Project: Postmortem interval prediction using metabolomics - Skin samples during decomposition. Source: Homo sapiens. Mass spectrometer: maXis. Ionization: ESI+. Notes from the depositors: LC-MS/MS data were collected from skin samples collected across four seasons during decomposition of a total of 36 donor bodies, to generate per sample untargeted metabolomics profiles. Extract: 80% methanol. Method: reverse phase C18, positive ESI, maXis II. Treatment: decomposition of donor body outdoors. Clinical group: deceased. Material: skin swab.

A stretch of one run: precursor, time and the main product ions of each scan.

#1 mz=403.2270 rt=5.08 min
strong (>30%): 171.1361
medium (5-30%): 177.1081 172.1407 133.0822 149.0538 309.1876 223.1584
weak (<5%): 298.2514 130.0935 401.2353

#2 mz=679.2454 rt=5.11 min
strong (>30%): 365.1324 337.1068
medium (5-30%): 366.1312 338.1017 677.4220
weak (<5%): 335.2245 338.0644 171.1322 677.3450 337.0312

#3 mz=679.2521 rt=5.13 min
strong (>30%): 365.1341 337.1029
medium (5-30%): 366.1420 338.1106 337.0354 366.0871 367.1415
weak (<5%): 677.3953 339.0933 311.1517

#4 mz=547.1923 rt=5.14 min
strong (>30%): 337.1049
medium (5-30%): 338.1154 545.3251 233.0815 234.0842 335.1532 119.0719 210.0819 189.1124 339.1204

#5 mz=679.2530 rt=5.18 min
strong (>30%): 365.1348 337.1010
medium (5-30%): 366.1377 677.4067 338.1027 337.0261
weak (<5%): 437.1762 445.2217 335.2016 363.1518

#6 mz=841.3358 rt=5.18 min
strong (>30%): 841.3361
medium (5-30%): 481.2194 782.3041 199.1054 515.2012 601.2711 661.2867 97.0959 206.1376 368.1641

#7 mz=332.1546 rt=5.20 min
strong (>30%): 149.0602
medium (5-30%): 167.0985 319.1459 285.1765 279.2347 251.2204 150.0002 313.2012 107.0836 151.0665

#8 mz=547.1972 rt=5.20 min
strong (>30%): 337.1066 338.1115
medium (5-30%): 233.0720 347.1795 337.2408 545.3488 545.2141 511.3242 307.1680 347.0977

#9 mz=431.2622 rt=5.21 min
strong (>30%): 431.2581 119.0859 415.2162 91.0550
medium (5-30%): 413.2400 313.1590 135.0810 281.1468 161.0636 206.1074

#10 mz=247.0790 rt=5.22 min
strong (>30%): 247.0755
medium (5-30%): 191.0848 91.0562 213.1772 154.9829 162.0229 205.0490 184.1587 186.1446 155.0175

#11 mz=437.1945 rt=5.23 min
strong (>30%): 437.1929
medium (5-30%): 175.0986 435.2503 121.0583 435.2150 313.2066 169.1147 399.3017 179.1348 430.1958

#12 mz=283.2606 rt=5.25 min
strong (>30%): 125.0893 265.2614 172.1442 247.2476 93.0714 95.0854 247.2692 143.1097 265.2264 167.1481

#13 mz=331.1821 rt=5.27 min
strong (>30%): 149.0573
medium (5-30%): 294.2286 270.2213 127.1541 227.1849 94.0828 150.0460 255.2041 165.0540 177.1608

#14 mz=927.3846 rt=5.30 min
strong (>30%): 927.3784 924.0265
medium (5-30%): 922.9937 867.3557 868.3391 868.3798 305.1803 219.1203 747.3165 922.9122

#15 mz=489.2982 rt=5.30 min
strong (>30%): 489.2998
medium (5-30%): 486.3360 487.3206 261.1115 487.2682 487.2057 339.1363 252.1706 283.1897 168.1341

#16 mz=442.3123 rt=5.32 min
strong (>30%): 442.3137
medium (5-30%): 233.0800
weak (<5%): 311.1602 348.1982 173.0828 398.1125 247.0903 253.0686 209.9431 283.1528

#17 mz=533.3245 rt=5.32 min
strong (>30%): 533.3318 530.3623 531.3672
medium (5-30%): 531.2764 321.1135 291.1616 288.2200 530.2477 419.1741
weak (<5%): 217.1186

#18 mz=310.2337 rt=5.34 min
strong (>30%): 310.2347
medium (5-30%): 291.1972 193.1126 105.0710 151.1017 151.0786 291.0901 286.2498 213.1402 269.1335

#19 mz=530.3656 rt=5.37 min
strong (>30%): 530.3644
medium (5-30%): 159.1206 528.3537 528.2077 432.2613 207.0536 379.1513 413.2025 252.1156 528.2410

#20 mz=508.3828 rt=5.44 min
strong (>30%): 226.2150 508.3838
medium (5-30%): 227.2195
weak (<5%): 326.2218 105.0321 183.1224 228.2258 314.2231 332.2513 226.1289

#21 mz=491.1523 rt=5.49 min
strong (>30%): 334.0924 105.0368 475.1045 149.0604
medium (5-30%): 371.0745 160.9901 475.0626 489.3033 389.0846 215.0206

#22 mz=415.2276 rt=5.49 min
strong (>30%): 415.2285
medium (5-30%): 119.0890 226.2166 116.0713 251.9719 100.0782 136.0749 197.0086 149.0646 361.2535

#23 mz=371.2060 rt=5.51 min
strong (>30%): 149.0610 159.1105 248.0694 354.1942 330.1807 143.1015 173.0872 352.1483 317.1455 348.2729

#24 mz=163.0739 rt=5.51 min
strong (>30%): 163.0727
medium (5-30%): 105.0368
weak (<5%): 84.9589 106.0408

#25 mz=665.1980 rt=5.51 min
strong (>30%): 337.1054 338.1194 663.4224
medium (5-30%): 351.1776 337.0548 337.0099 353.0760 349.1995 662.4319 663.3848

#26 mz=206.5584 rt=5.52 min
strong (>30%): 105.0349
medium (5-30%): 178.9849 161.9899 84.9638 163.1664 149.0658 172.9933 163.1015 106.0335 125.9747

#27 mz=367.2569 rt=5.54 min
strong (>30%): 365.1309 98.9839
medium (5-30%): 155.1408 156.1528 365.2360 365.0664 182.1514 191.1136 349.2763 237.1287

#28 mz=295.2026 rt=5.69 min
strong (>30%): 98.9829
medium (5-30%): 293.2112 253.1450 277.2168 116.9959 258.1972 183.0789 157.0912 107.0831 184.0804

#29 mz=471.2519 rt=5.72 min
strong (>30%): 471.2497
medium (5-30%): 261.1163 299.1944 343.1866 225.1805 385.2237 453.2457 105.0336 239.0655 233.0757

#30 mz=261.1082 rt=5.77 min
strong (>30%): 261.1111
medium (5-30%): 259.2630 259.2845
weak (<5%): 215.0272 99.0802 170.0843

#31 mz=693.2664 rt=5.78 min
strong (>30%): 365.1340 351.1216
medium (5-30%): 366.1336 691.4539 227.2022 337.1011 177.1098 155.1448 352.1090 133.0862

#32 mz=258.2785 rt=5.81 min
strong (>30%): 258.2764
weak (<5%): 143.0896 189.1147 167.0560 164.0791 159.1324 131.0909 240.2718 203.1276 253.0519

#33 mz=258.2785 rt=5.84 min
strong (>30%): 258.2792
medium (5-30%): 240.2740 95.0891 97.1089 99.0796 105.0330 143.0822
weak (<5%): 182.1124 197.0133 193.1944

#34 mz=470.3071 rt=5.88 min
strong (>30%): 470.3064
medium (5-30%): 261.1141 453.3028 133.0831 319.1241 333.1682 233.0881 105.0299 111.0819 116.0620

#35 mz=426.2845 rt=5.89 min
strong (>30%): 426.2807
medium (5-30%): 308.2974 171.1409 308.2797 227.1210 93.0693
weak (<5%): 97.0612 380.2582 341.1550 105.0284

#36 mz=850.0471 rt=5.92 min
strong (>30%): 808.0081 850.0438
medium (5-30%): 299.9253 675.9829 848.5042 808.9648 175.9834 581.3362 847.4484 847.5478

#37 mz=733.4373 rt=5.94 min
strong (>30%): 733.4332
medium (5-30%): 731.2966 417.1712 407.0545 227.1977 512.3477 731.4183 351.2121 731.3338 437.2398

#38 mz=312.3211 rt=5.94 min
strong (>30%): 312.3247 149.0594
medium (5-30%): 295.2261 212.9906 109.1071 248.0931 165.0126 233.1821 293.2026 272.1707

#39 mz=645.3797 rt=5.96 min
strong (>30%): 645.3745
medium (5-30%): 261.1352 227.1997 163.0790 305.1444 177.1179 365.1385 163.0376 118.0036 149.0584

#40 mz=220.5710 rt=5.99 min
strong (>30%): 105.0338
medium (5-30%): 215.0257 165.0543 198.0220 203.1050 104.9974 201.0020 106.0327 160.9743 165.9983

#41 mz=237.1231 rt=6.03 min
strong (>30%): 163.0693
medium (5-30%): 119.0858 176.0636 194.0896 105.0328 181.0925 217.2015 157.0407 175.0460

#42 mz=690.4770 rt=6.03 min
strong (>30%): 690.4749
medium (5-30%): 337.1028
weak (<5%): 379.1169 338.0743 163.0772 254.2444 379.0707 688.4280 648.2764 687.4292

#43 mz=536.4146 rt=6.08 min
strong (>30%): 254.2425 536.4117 163.0749 105.0325
medium (5-30%): 255.2498 503.1385 504.1420 505.1326 255.2249 522.1520

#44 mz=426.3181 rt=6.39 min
strong (>30%): 324.3204 426.3158
medium (5-30%): 227.2034 85.0315 155.1056 410.2949 325.2998 293.2042 325.3264 227.1271

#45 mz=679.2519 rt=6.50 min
strong (>30%): 365.1352 337.1034
medium (5-30%): 366.1381 338.1048 677.4391
weak (<5%): 367.1917 367.1465 676.4129 677.3970 243.0948

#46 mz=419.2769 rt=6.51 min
strong (>30%): 227.2032 163.0789
medium (5-30%): 164.0714 213.0378 239.1438 215.0166 292.1174 85.0720 301.1134 163.0381

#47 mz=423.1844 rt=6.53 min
strong (>30%): 301.1335 180.9861 227.1983 228.2070 239.1440 421.2926 421.2450 365.1492
medium (5-30%): 345.2758 81.0712

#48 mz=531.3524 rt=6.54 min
strong (>30%): 531.3508
medium (5-30%): 529.3762 245.1364 529.3550 233.0783 529.2444 529.3018
weak (<5%): 98.9869 155.0753 133.0505

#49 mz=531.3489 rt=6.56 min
strong (>30%): 531.3485
weak (<5%): 362.7314 511.3296 333.1782 395.0832 230.9837 241.1575 319.2114 367.1983 529.3710

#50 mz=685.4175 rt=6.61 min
strong (>30%): 685.4145 227.2026 365.1334
medium (5-30%): 338.1147 365.0952 227.1180 368.1503 366.1089 215.0995 446.2867

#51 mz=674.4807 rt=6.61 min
strong (>30%): 674.4894 337.0959
medium (5-30%): 365.1353 241.2107 671.4460 232.1266 338.1017 672.4431 163.0756 242.1781

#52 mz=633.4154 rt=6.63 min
strong (>30%): 633.4102
medium (5-30%): 630.4501 630.4710 337.0984 631.4664 211.1232 631.4011 338.1086 261.1158 155.1012

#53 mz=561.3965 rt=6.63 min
strong (>30%): 561.3974
medium (5-30%): 163.0775 559.3203 559.3564 559.3857 165.0851 261.1045 365.1316 485.2993 558.3839

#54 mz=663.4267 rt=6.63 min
strong (>30%): 663.4301
medium (5-30%): 365.1424 661.4045 337.0982 98.9884 163.0768 366.1262
weak (<5%): 548.2552 105.0321 405.2389

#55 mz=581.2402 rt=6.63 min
strong (>30%): 581.2383
medium (5-30%): 241.2211 163.0795 459.2019 267.1569 291.2391 255.2326 361.1372 268.1493 579.3869

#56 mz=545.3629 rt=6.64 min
strong (>30%): 545.3685 337.1017
medium (5-30%): 542.3984 543.4147 233.0771 543.3307
weak (<5%): 543.3671 320.2089 338.1100 244.2059

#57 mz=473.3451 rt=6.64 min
strong (>30%): 473.3451
medium (5-30%): 471.3547 261.1028 471.2776
weak (<5%): 183.8993 470.3208 175.1327 255.2244 93.0667 455.3051

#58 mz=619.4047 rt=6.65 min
strong (>30%): 619.4052
weak (<5%): 617.3661 171.1415 365.1242 573.3716 501.8009 117.0801 616.1751 311.0302 557.2430

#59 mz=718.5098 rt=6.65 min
strong (>30%): 718.5048
medium (5-30%): 716.4463 337.1088 275.1938 287.0455
weak (<5%): 543.3021 365.1461 377.2514 227.1118 273.1376

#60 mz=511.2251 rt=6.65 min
strong (>30%): 227.2072 299.2520
medium (5-30%): 495.3887 233.0345 228.2133 508.1560 258.0800 370.9899 341.1919 110.0937
